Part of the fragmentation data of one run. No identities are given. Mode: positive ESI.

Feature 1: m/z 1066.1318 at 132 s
dominant (above 50% of base peak): m/z 445.1108	644.0114
intermediate (10-50%): m/z 446.1111	645.0150
minor (below 10%): m/z 223.0934	291.0892	411.1272	447.1158	551.0518	622.0306

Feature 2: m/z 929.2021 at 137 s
dominant (above 50% of base peak): m/z 479.0868
intermediate (10-50%): m/z 291.0848	347.0507	445.1086	461.0792	480.0885	507.0816	883.1931	884.1978
minor (below 10%): m/z 505.0707

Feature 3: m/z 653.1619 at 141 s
dominant (above 50% of base peak): m/z 139.0393	291.0858	479.0865
intermediate (10-50%): m/z 123.0442	292.0914	347.0464	365.0622	445.1138	461.0769	462.0813

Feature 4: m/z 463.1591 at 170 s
dominant (above 50% of base peak): m/z 140.0679	205.0472
intermediate (10-50%): m/z 127.0412	137.0591	151.0361	265.1418	266.0759	305.1345	449.1860	463.1633

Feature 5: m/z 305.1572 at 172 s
dominant (above 50% of base peak): m/z 137.0600	305.1582
minor (below 10%): m/z 94.0414	98.9746	122.0361	123.0422	138.0623	153.0685	181.0642	241.0887

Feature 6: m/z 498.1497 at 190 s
dominant (above 50% of base peak): m/z 185.0811
intermediate (10-50%): m/z 153.0548	259.0663	317.0851
minor (below 10%): m/z 154.0612	170.0573	186.0845	209.0819	403.0911	471.1134

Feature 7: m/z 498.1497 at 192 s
dominant (above 50% of base peak): m/z 185.0808
intermediate (10-50%): m/z 153.0552	154.0618	186.0842	227.0913	317.0832	471.1147
minor (below 10%): m/z 170.0582	197.0804	209.0808

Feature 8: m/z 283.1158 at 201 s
dominant (above 50% of base peak): m/z 265.1410	283.1150
intermediate (10-50%): m/z 281.1349
minor (below 10%): m/z 108.0450	110.9782	124.0864	131.0846	149.0956	158.9959	207.1433

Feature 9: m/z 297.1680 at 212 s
dominant (above 50% of base peak): m/z 297.1683
intermediate (10-50%): m/z 295.1181	295.1524
minor (below 10%): m/z 123.0417	135.0434	137.0611	145.0621	149.0612	161.0597	205.0780

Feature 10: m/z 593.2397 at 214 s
dominant (above 50% of base peak): m/z 250.0802	285.1310	323.1461	447.1638	591.2054
intermediate (10-50%): m/z 251.0911	321.1329	349.1103	353.1933	448.1703

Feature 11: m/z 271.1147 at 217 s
dominant (above 50% of base peak): m/z 165.0689	215.1293
intermediate (10-50%): m/z 97.1015	125.0959	151.0401	153.0695	159.0791	181.0645	197.0565	212.0803

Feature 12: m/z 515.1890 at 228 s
dominant (above 50% of base peak): m/z 515.1889
intermediate (10-50%): m/z 181.0494	513.1588
minor (below 10%): m/z 266.0812	267.1572	268.1610	291.1205	365.1068	451.1579	513.2603

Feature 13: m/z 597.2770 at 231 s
dominant (above 50% of base peak): m/z 205.0475	217.1237	235.1338	249.1120	253.1434
intermediate (10-50%): m/z 193.1221	207.1385	211.1331	218.1258	236.1369

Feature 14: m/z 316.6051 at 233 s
dominant (above 50% of base peak): m/z 98.9757	110.9751	151.0399	167.0705	187.0753	249.1127
intermediate (10-50%): m/z 149.0597	159.0807	181.0497	211.0763

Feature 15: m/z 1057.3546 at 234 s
dominant (above 50% of base peak): m/z 505.1331	575.2120
intermediate (10-50%): m/z 506.1357	576.2161
minor (below 10%): m/z 249.1129	507.1355	577.1571	577.2174	579.2028	605.2192

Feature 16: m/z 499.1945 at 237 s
dominant (above 50% of base peak): m/z 499.1943
intermediate (10-50%): m/z 181.0499	267.1580
minor (below 10%): m/z 137.0597	151.0392	182.0535	268.1643	325.0899	497.2418	497.2668

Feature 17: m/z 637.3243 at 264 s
dominant (above 50% of base peak): m/z 344.1741
intermediate (10-50%): m/z 343.1671	345.1778	469.2592	512.2401	637.3253
minor (below 10%): m/z 470.2609	513.2441	633.8417	634.3455

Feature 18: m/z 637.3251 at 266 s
dominant (above 50% of base peak): m/z 344.1744
intermediate (10-50%): m/z 343.1670	345.1785	469.2598	512.2399	637.3232
minor (below 10%): m/z 351.1807	470.2615	633.8456	634.3425

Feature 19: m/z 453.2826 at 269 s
dominant (above 50% of base peak): m/z 451.2661	453.2824
intermediate (10-50%): m/z 451.2327
minor (below 10%): m/z 109.0633	330.1825	433.2139	433.2571	435.2350	435.2797	450.2520

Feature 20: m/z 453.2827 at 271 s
dominant (above 50% of base peak): m/z 451.2654	453.2832
intermediate (10-50%): m/z 451.2357
minor (below 10%): m/z 251.1264	433.2203	433.2593	435.2353	435.2711	450.2207	450.2566

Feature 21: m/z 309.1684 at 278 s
dominant (above 50% of base peak): m/z 309.1686
intermediate (10-50%): m/z 156.0784	263.0832	292.2278
minor (below 10%): m/z 107.0505	107.0854	123.0784	131.0476	265.1739	307.1518

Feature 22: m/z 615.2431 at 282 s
dominant (above 50% of base peak): m/z 615.2427
intermediate (10-50%): m/z 492.2487
minor (below 10%): m/z 190.0845	202.0858	315.1709	327.1688	335.0947	367.1638	493.2543	613.3567

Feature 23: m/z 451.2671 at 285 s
dominant (above 50% of base peak): m/z 451.2675
intermediate (10-50%): m/z 430.3331	431.3349	449.2183	449.2520
minor (below 10%): m/z 128.0715	295.1506	335.1826	433.2564	435.2731

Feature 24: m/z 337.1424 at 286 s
dominant (above 50% of base peak): m/z 335.1846
intermediate (10-50%): m/z 107.0501	109.0677	119.0868	123.0817	135.0813	147.0789	183.0337
minor (below 10%): m/z 95.0849	207.0975

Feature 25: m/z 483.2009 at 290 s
dominant (above 50% of base peak): m/z 483.2011
intermediate (10-50%): m/z 481.2457	481.2774
minor (below 10%): m/z 125.0967	137.0584	151.0773	259.0898	335.1845	463.2390	480.2667

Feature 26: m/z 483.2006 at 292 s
dominant (above 50% of base peak): m/z 483.2010
intermediate (10-50%): m/z 481.2458	481.2738
minor (below 10%): m/z 137.0595	165.0897	250.0893	267.1197	325.1583	463.2251	480.2661

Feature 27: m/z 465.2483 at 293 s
dominant (above 50% of base peak): m/z 465.2473
intermediate (10-50%): m/z 251.1250	449.2482	463.2315	463.2664
minor (below 10%): m/z 165.0899	349.1677	407.2042	447.2359	462.2537

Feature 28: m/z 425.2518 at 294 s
dominant (above 50% of base peak): m/z 423.2359	425.2521
intermediate (10-50%): m/z 123.0429	139.0755	267.1204	351.2148	422.2278	423.2003
minor (below 10%): m/z 167.0711	197.0785

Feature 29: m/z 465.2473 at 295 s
dominant (above 50% of base peak): m/z 463.2320	463.2650	465.2472
intermediate (10-50%): m/z 251.1275	449.2538
minor (below 10%): m/z 151.0743	207.1003	265.1419	349.1667	447.2325

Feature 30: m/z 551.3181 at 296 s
dominant (above 50% of base peak): m/z 549.3038	551.3188
minor (below 10%): m/z 207.1010	298.1684	335.1833	349.1968	435.2361	533.3135	535.3206	548.2871

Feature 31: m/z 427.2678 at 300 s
dominant (above 50% of base peak): m/z 425.2159	427.2678
intermediate (10-50%): m/z 351.2166
minor (below 10%): m/z 99.0435	107.0856	123.0819	135.0811	163.1123	165.0915	424.2393

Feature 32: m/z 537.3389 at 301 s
dominant (above 50% of base peak): m/z 535.2938	535.3227	537.3394
minor (below 10%): m/z 251.1263	335.1831	419.2408	517.3207	519.2939	534.2764	534.3076

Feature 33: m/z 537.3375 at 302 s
dominant (above 50% of base peak): m/z 535.2941	535.3228	537.3412
minor (below 10%): m/z 319.1902	419.2451	477.2835	517.2816	517.3149	519.3246	534.2817

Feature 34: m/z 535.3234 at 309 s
dominant (above 50% of base peak): m/z 535.3221
intermediate (10-50%): m/z 533.2794	533.3074
minor (below 10%): m/z 251.1274	351.1819	419.2422	420.2432	517.3082	532.2637	532.3010

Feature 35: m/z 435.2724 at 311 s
dominant (above 50% of base peak): m/z 435.2724
intermediate (10-50%): m/z 433.2231	433.2550
minor (below 10%): m/z 227.1286	251.1288	319.1543	335.1839	377.1963	377.2306	417.2624

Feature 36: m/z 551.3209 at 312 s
dominant (above 50% of base peak): m/z 426.2783	549.3065	551.3190
intermediate (10-50%): m/z 300.1864	301.1922	302.1991	427.2802	435.2383
minor (below 10%): m/z 261.1105	493.2813

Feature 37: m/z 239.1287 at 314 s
dominant (above 50% of base peak): m/z 105.0340
intermediate (10-50%): m/z 106.0364	163.0748
minor (below 10%): m/z 77.0416	79.0561	95.0496	107.0834	123.0803	125.0260	227.0574

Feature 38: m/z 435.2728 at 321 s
dominant (above 50% of base peak): m/z 435.2725
intermediate (10-50%): m/z 417.2621	433.2220	433.2568
minor (below 10%): m/z 123.0804	291.1948	293.1366	415.2516	417.2299	418.2700

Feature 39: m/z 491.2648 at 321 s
dominant (above 50% of base peak): m/z 491.2632
intermediate (10-50%): m/z 227.1288	265.1441	335.1857	489.2476
minor (below 10%): m/z 137.0605	151.1117	163.1121	251.1278	473.2482

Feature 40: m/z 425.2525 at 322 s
dominant (above 50% of base peak): m/z 423.2379	425.2517
intermediate (10-50%): m/z 133.1016	149.0967	191.1066	249.1485	422.2262	422.2597
minor (below 10%): m/z 107.0841	125.0980

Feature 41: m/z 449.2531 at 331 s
dominant (above 50% of base peak): m/z 447.2367	449.2524
intermediate (10-50%): m/z 124.0865	134.0609	150.0554	186.0349	204.0439	216.1395	278.1406	307.1535

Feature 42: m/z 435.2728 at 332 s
dominant (above 50% of base peak): m/z 433.2235	433.2577	435.2724
minor (below 10%): m/z 107.0854	125.0967	207.1004	227.1308	245.1398	389.2275	417.2642

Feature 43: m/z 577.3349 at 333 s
dominant (above 50% of base peak): m/z 575.3218	577.3360
minor (below 10%): m/z 383.1127	437.2480	463.2692	517.2844	519.2927	521.3114	561.3388	574.3140

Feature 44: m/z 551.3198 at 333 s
dominant (above 50% of base peak): m/z 549.3055	551.3201
intermediate (10-50%): m/z 335.1860
minor (below 10%): m/z 207.1017	349.2012	433.2209	435.2382	531.2942	548.2954	548.3544

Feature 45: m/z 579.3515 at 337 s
dominant (above 50% of base peak): m/z 577.3361	579.3528
intermediate (10-50%): m/z 463.2702	576.3234
minor (below 10%): m/z 335.1859	363.2193	379.2110	461.2534	519.2940	521.3092

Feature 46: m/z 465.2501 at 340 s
dominant (above 50% of base peak): m/z 463.2674	465.2506
intermediate (10-50%): m/z 125.0969	163.1126	249.1115	249.1499	305.1372	462.2581
minor (below 10%): m/z 347.1841	445.2568

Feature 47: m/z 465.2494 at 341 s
dominant (above 50% of base peak): m/z 463.2693	465.2513
intermediate (10-50%): m/z 249.1098	403.2132	462.2862
minor (below 10%): m/z 123.0432	163.1139	251.1295	405.2267	462.2617

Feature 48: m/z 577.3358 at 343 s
dominant (above 50% of base peak): m/z 575.3194	577.3371
intermediate (10-50%): m/z 461.2548
minor (below 10%): m/z 249.1490	335.1878	363.2181	419.2421	437.2547	519.2979	574.3085

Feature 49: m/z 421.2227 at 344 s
dominant (above 50% of base peak): m/z 419.2423
intermediate (10-50%): m/z 233.1179
minor (below 10%): m/z 121.1020	125.0963	153.0912	211.0957	221.1179	234.1205	265.1437	418.2267

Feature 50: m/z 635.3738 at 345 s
dominant (above 50% of base peak): m/z 633.3582	635.3731
intermediate (10-50%): m/z 227.1288	419.2374	632.3576
minor (below 10%): m/z 125.0983	153.0897	251.1285	407.2058	577.3320

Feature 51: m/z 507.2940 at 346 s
dominant (above 50% of base peak): m/z 505.2820	505.3109	507.2927
intermediate (10-50%): m/z 504.2698
minor (below 10%): m/z 161.0954	163.1138	249.1132	389.1938	479.2987	504.3049

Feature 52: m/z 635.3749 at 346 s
dominant (above 50% of base peak): m/z 633.3606	635.3751
intermediate (10-50%): m/z 227.1288	632.3472
minor (below 10%): m/z 125.0958	165.0918	171.1013	335.1888	519.2981	577.3356

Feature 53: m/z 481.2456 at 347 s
dominant (above 50% of base peak): m/z 479.2626	481.2472
intermediate (10-50%): m/z 237.1114	478.2509	478.2877
minor (below 10%): m/z 107.0874	151.1126	155.1082	163.1131	461.2564

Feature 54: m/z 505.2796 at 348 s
dominant (above 50% of base peak): m/z 503.3002	505.2818
minor (below 10%): m/z 125.0958	151.1111	177.1294	249.1111	265.1397	307.1548	435.2725	502.2900

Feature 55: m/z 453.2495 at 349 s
dominant (above 50% of base peak): m/z 451.2686	453.2489
intermediate (10-50%): m/z 125.0980	267.1179	450.2576
minor (below 10%): m/z 163.1113	209.1200	265.1414	335.1843	433.2577

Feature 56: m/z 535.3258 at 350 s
dominant (above 50% of base peak): m/z 533.3080	535.3242
intermediate (10-50%): m/z 393.2272	419.2426	477.2846
minor (below 10%): m/z 249.1472	335.1834	420.2467	478.2895	532.2983

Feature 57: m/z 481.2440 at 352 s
dominant (above 50% of base peak): m/z 479.2662	479.2948	481.2445
intermediate (10-50%): m/z 193.1225	365.1988	478.2858
minor (below 10%): m/z 95.0865	145.1006	291.1622	478.2489

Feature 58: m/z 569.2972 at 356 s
dominant (above 50% of base peak): m/z 566.3770	567.3171	567.3494	569.2951
intermediate (10-50%): m/z 125.0976	153.0912	171.1011	227.1328	251.1253	381.1908

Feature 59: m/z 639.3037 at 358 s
dominant (above 50% of base peak): m/z 637.3650	639.3054
intermediate (10-50%): m/z 227.1297	409.2238	437.2163	451.1952	453.2130	579.3207	595.3085	636.3824

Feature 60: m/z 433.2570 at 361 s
dominant (above 50% of base peak): m/z 433.2572
intermediate (10-50%): m/z 431.2431
minor (below 10%): m/z 107.0854	121.1038	125.0981	135.0841	145.0995	206.0952	233.1122	333.1718

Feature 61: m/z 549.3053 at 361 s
dominant (above 50% of base peak): m/z 547.3622
intermediate (10-50%): m/z 547.2927	549.3062
minor (below 10%): m/z 193.1211	333.1711	335.1849	391.2114	435.2397	546.3149	546.3489

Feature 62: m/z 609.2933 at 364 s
dominant (above 50% of base peak): m/z 609.2928
intermediate (10-50%): m/z 209.0810	423.2010	606.3389	607.3456
minor (below 10%): m/z 125.0984	211.0962	227.1313	421.1846	435.2004

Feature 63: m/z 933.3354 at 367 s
dominant (above 50% of base peak): m/z 933.3378
minor (below 10%): m/z 137.0593	177.0573	395.1127	413.1250	563.2332	739.2738	740.2733	931.3280	931.4727

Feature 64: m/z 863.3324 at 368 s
dominant (above 50% of base peak): m/z 177.0553
intermediate (10-50%): m/z 137.0609	145.0287	178.0588
minor (below 10%): m/z 117.0350	151.0759	203.1090	285.1119	325.1102	861.4803

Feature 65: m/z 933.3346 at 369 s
dominant (above 50% of base peak): m/z 933.3336
minor (below 10%): m/z 177.0569	413.1233	491.2638	563.2247	739.2793	740.2852	931.3165	931.5128	931.5805

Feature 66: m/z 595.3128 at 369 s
dominant (above 50% of base peak): m/z 595.3134
intermediate (10-50%): m/z 209.0801	407.2054	409.2206	592.3450	593.3351
minor (below 10%): m/z 227.1293	377.1951	435.2029	435.2365

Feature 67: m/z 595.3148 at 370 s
dominant (above 50% of base peak): m/z 593.3314	595.3138
intermediate (10-50%): m/z 209.0807	377.1911	407.2055	409.2213	592.3235
minor (below 10%): m/z 171.1016	379.2103	435.2036

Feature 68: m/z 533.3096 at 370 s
dominant (above 50% of base peak): m/z 533.3132
intermediate (10-50%): m/z 531.2969	531.3666
minor (below 10%): m/z 191.1049	227.1282	249.1474	333.2045	417.2274	419.2390	475.2684

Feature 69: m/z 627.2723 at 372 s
dominant (above 50% of base peak): m/z 227.1295	439.1649	627.2717
intermediate (10-50%): m/z 213.1133	245.0720	440.1705	453.1835	457.1753	624.0376	625.3565

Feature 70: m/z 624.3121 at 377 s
dominant (above 50% of base peak): m/z 622.0319
intermediate (10-50%): m/z 540.0095
minor (below 10%): m/z 393.9735	435.2018	455.9903	475.9975	477.9909	558.0196	624.3092

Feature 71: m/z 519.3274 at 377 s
dominant (above 50% of base peak): m/z 517.3156	519.3295
minor (below 10%): m/z 95.0873	125.0964	153.0926	249.1467	319.1917	333.2064	516.2725	516.3003

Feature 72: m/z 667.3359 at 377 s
dominant (above 50% of base peak): m/z 665.3539	667.3362
intermediate (10-50%): m/z 227.1290	251.1297	664.3765
minor (below 10%): m/z 125.0971	155.1087	267.1218	423.1991	493.2477

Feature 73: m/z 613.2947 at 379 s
dominant (above 50% of base peak): m/z 425.1898	611.3402	613.3025
intermediate (10-50%): m/z 125.0973	171.1037	227.0618	227.1286	301.0986	453.1830	610.3290

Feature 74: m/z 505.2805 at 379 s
dominant (above 50% of base peak): m/z 317.1748	503.2995	505.2808
intermediate (10-50%): m/z 318.1770
minor (below 10%): m/z 149.0987	167.1071	175.1122	319.1907	333.2043	502.2869

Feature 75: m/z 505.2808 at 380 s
dominant (above 50% of base peak): m/z 317.1746	503.2990	505.2807
intermediate (10-50%): m/z 318.1796	502.2917
minor (below 10%): m/z 133.1012	153.0903	165.1281	319.1894	333.2033

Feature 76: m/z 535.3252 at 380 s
dominant (above 50% of base peak): m/z 533.3105	535.3256
intermediate (10-50%): m/z 532.2936	533.3851
minor (below 10%): m/z 107.0860	191.1063	277.1811	351.2156	419.2474	532.3724

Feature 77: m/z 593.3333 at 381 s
dominant (above 50% of base peak): m/z 591.3392	593.3351
intermediate (10-50%): m/z 137.0605	171.1020	211.0976	227.1293	245.1420	409.2231	437.1986	590.3461

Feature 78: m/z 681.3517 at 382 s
dominant (above 50% of base peak): m/z 681.3500
intermediate (10-50%): m/z 267.1225	437.2082	493.2432	679.3746
minor (below 10%): m/z 177.0554	227.1287	641.2903	647.3008	678.3903

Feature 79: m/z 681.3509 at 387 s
dominant (above 50% of base peak): m/z 681.3491
intermediate (10-50%): m/z 493.2430	679.3822	679.4602
minor (below 10%): m/z 227.1302	249.1495	267.1234	437.2193	494.2475	678.3941

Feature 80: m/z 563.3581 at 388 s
dominant (above 50% of base peak): m/z 561.3428	563.3583
intermediate (10-50%): m/z 447.2708	560.3292
minor (below 10%): m/z 125.0973	193.1218	363.2131	421.2579	445.2616	505.3149

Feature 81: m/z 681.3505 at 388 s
dominant (above 50% of base peak): m/z 679.4618	681.3511
intermediate (10-50%): m/z 493.2415	678.3903	679.3730
minor (below 10%): m/z 125.0970	184.0756	227.1314	267.1215	437.2194

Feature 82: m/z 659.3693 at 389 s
dominant (above 50% of base peak): m/z 227.1289	657.3617
intermediate (10-50%): m/z 125.0969	133.1008	171.1028	181.1236	397.2208	415.2340	473.2460	656.3679

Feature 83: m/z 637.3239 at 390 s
dominant (above 50% of base peak): m/z 637.3254
intermediate (10-50%): m/z 449.2184	634.3676	635.3765
minor (below 10%): m/z 211.0960	227.1296	335.1810	419.2457	437.2186	451.2361

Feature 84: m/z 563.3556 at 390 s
dominant (above 50% of base peak): m/z 561.3421	563.3578
intermediate (10-50%): m/z 560.3292
minor (below 10%): m/z 363.2173	377.2323	421.2613	445.2595	447.2745	503.2953	505.3160

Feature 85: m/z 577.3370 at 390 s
dominant (above 50% of base peak): m/z 575.3248	577.3355
intermediate (10-50%): m/z 125.0969	171.1040	227.1284	245.1399	435.2373
minor (below 10%): m/z 153.0904	519.2987	574.3075

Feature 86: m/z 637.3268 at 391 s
dominant (above 50% of base peak): m/z 637.3248
intermediate (10-50%): m/z 449.2162	634.3654	635.3799
minor (below 10%): m/z 227.1287	251.1292	253.1466	335.1867	419.2404	437.2180

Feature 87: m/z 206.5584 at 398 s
dominant (above 50% of base peak): m/z 105.0341	160.9908	179.0039	197.0134
intermediate (10-50%): m/z 77.0396	117.0019	165.9962	184.0086
minor (below 10%): m/z 106.0388	147.9847

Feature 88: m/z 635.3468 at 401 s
dominant (above 50% of base peak): m/z 633.3659	635.3443
intermediate (10-50%): m/z 249.1116	337.1054	475.2317
minor (below 10%): m/z 149.0621	227.1285	409.2220	447.2356	632.3563

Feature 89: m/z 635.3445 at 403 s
dominant (above 50% of base peak): m/z 633.3651	635.3479
intermediate (10-50%): m/z 249.1127	337.1075	632.3547
minor (below 10%): m/z 125.0977	227.1277	409.2221	447.2393	475.2289

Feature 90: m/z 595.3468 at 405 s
dominant (above 50% of base peak): m/z 595.3477
intermediate (10-50%): m/z 409.2224	592.3538	593.3352
minor (below 10%): m/z 209.1154	227.1294	275.1265	407.2449	435.2395	455.2289

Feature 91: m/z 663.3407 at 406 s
dominant (above 50% of base peak): m/z 663.3395
intermediate (10-50%): m/z 249.1120	475.2337	661.3910
minor (below 10%): m/z 211.0956	227.1290	250.1142	337.1067	437.2185	476.2358

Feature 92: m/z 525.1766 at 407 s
dominant (above 50% of base peak): m/z 525.1757
intermediate (10-50%): m/z 523.3243
minor (below 10%): m/z 123.0809	133.1009	149.0959	151.1116	165.0913	333.0973	522.3019	523.2925

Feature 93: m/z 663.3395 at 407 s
dominant (above 50% of base peak): m/z 663.3380
intermediate (10-50%): m/z 249.1114	475.2327	661.3961
minor (below 10%): m/z 125.0971	227.1284	337.1098	437.2167	476.2374	660.3819

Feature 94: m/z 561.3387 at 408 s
dominant (above 50% of base peak): m/z 559.3272	561.3416
intermediate (10-50%): m/z 125.0974	171.1037	227.1294	245.1384
minor (below 10%): m/z 189.1139	401.2309	445.2614	558.3157

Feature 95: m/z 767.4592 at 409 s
dominant (above 50% of base peak): m/z 767.4562
intermediate (10-50%): m/z 227.1293	764.4359	765.4341
minor (below 10%): m/z 125.0979	153.0924	245.1402	353.2329	437.2173	579.3516

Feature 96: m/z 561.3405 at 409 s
dominant (above 50% of base peak): m/z 559.3279	561.3423
intermediate (10-50%): m/z 171.1035	227.1310	245.1414
minor (below 10%): m/z 125.0969	401.2369	445.2625	503.3015	558.3167

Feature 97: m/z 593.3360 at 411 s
dominant (above 50% of base peak): m/z 591.3243	591.3559	593.3331
intermediate (10-50%): m/z 275.1271	415.2251	455.2273	575.3171	590.3434
minor (below 10%): m/z 283.0189	313.2757

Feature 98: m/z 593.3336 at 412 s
dominant (above 50% of base peak): m/z 591.3474	593.3352
intermediate (10-50%): m/z 125.0965	275.1241	349.2053	575.3262	590.3423
minor (below 10%): m/z 123.0430	227.1317	433.2500

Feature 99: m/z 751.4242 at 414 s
dominant (above 50% of base peak): m/z 749.4255	751.4250
intermediate (10-50%): m/z 227.1295	748.4230
minor (below 10%): m/z 125.0943	189.1146	391.2507	423.2021	563.3282	577.3382

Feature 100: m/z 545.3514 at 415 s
dominant (above 50% of base peak): m/z 545.3503
intermediate (10-50%): m/z 543.3320
minor (below 10%): m/z 95.0864	125.0971	151.0762	153.0921	163.0769	177.0907	245.1412	429.2622

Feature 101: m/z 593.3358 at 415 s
dominant (above 50% of base peak): m/z 591.3516	593.3355
intermediate (10-50%): m/z 227.1301	275.1279	391.2098	402.2335	575.3163	590.3418
minor (below 10%): m/z 433.2539	435.2780

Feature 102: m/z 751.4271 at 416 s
dominant (above 50% of base peak): m/z 749.4234	751.4254
intermediate (10-50%): m/z 227.1305	391.2469	748.4028
minor (below 10%): m/z 125.0956	213.1098	353.2329	367.2184	423.2012

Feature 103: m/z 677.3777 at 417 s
dominant (above 50% of base peak): m/z 677.3748
intermediate (10-50%): m/z 674.3965	675.3862
minor (below 10%): m/z 189.1156	227.1286	249.1120	269.1561	451.3231	489.2488	563.3559

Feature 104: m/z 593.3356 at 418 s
dominant (above 50% of base peak): m/z 591.3510	593.3368
intermediate (10-50%): m/z 227.1305	245.1386	275.1266	433.2578	575.3212	590.3439
minor (below 10%): m/z 123.0425	402.2363

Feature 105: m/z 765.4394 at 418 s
dominant (above 50% of base peak): m/z 763.4296	765.4348
intermediate (10-50%): m/z 171.1028	227.1280	391.2499	577.3421	762.4427
minor (below 10%): m/z 125.0965	392.2546	575.3179

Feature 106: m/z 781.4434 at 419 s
dominant (above 50% of base peak): m/z 779.4255	781.4423
intermediate (10-50%): m/z 227.1292	391.2452	778.4376
minor (below 10%): m/z 171.1021	245.1425	593.3281	763.4365	777.4433

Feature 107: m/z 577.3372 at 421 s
dominant (above 50% of base peak): m/z 575.3331	575.3501	577.3393
intermediate (10-50%): m/z 125.0984	227.1336	275.1278	363.2151	574.3353
minor (below 10%): m/z 189.1142	419.2422

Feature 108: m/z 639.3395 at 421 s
dominant (above 50% of base peak): m/z 637.3614	639.3398
intermediate (10-50%): m/z 437.2184	451.2333	636.3885
minor (below 10%): m/z 125.0965	171.1027	211.0946	227.1316	449.2532

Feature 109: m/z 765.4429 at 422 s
dominant (above 50% of base peak): m/z 765.4447
intermediate (10-50%): m/z 227.1293	762.4357	763.4276
minor (below 10%): m/z 125.0973	171.1026	351.2171	391.2539	437.2198	577.3362

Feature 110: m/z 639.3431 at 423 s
dominant (above 50% of base peak): m/z 637.3604	639.3408
intermediate (10-50%): m/z 423.1999	449.2560	451.2313	465.2485	636.3899
minor (below 10%): m/z 227.1299	239.1291	437.2169

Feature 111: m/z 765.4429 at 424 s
dominant (above 50% of base peak): m/z 765.4434
intermediate (10-50%): m/z 763.4305
minor (below 10%): m/z 171.1064	211.0971	227.1302	293.2121	351.2172	437.2184	577.3362	762.4252

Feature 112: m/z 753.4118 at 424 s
dominant (above 50% of base peak): m/z 751.4313	753.4120
intermediate (10-50%): m/z 227.1284	750.4358
minor (below 10%): m/z 125.0979	171.1058	245.1435	423.2021	565.3041	749.4456

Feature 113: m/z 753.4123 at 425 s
dominant (above 50% of base peak): m/z 751.4302	753.4159
intermediate (10-50%): m/z 125.0974	171.1022	227.1295	750.4301
minor (below 10%): m/z 423.2027	565.3017	579.3110	749.4291

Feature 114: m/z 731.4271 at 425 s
dominant (above 50% of base peak): m/z 227.1308	729.4200	731.4318
intermediate (10-50%): m/z 125.0979	171.1038	189.1150	213.1138	383.2102	401.2190	728.4305

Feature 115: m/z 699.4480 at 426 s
dominant (above 50% of base peak): m/z 699.4486
intermediate (10-50%): m/z 171.1034	227.1290	696.4127	697.4199
minor (below 10%): m/z 213.1152	245.1403	387.2162	501.2817	679.4072

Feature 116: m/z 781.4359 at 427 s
dominant (above 50% of base peak): m/z 779.4319	781.4366
intermediate (10-50%): m/z 227.1290	437.2201	593.3141	777.4029	777.4453	778.4253
minor (below 10%): m/z 125.0985	591.3192

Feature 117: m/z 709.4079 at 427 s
dominant (above 50% of base peak): m/z 707.4026	707.4351	709.4051
intermediate (10-50%): m/z 189.1128	227.1297	275.2025	293.2123	706.4059
minor (below 10%): m/z 125.0981	171.1031

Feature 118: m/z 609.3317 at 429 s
dominant (above 50% of base peak): m/z 607.3509	607.3748	609.3304
intermediate (10-50%): m/z 365.1405	423.2383	439.2308	455.2297	481.2410	493.2447	606.3715

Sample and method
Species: Homo sapiens
Mass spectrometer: maXis
Preparation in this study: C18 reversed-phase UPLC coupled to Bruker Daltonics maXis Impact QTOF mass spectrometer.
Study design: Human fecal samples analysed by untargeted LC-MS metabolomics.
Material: feces
Method: C18 reversed-phase UPLC, Bruker maXis Impact QTOF
Study: ONR - Human- QTOF
Keywords: human, fecal
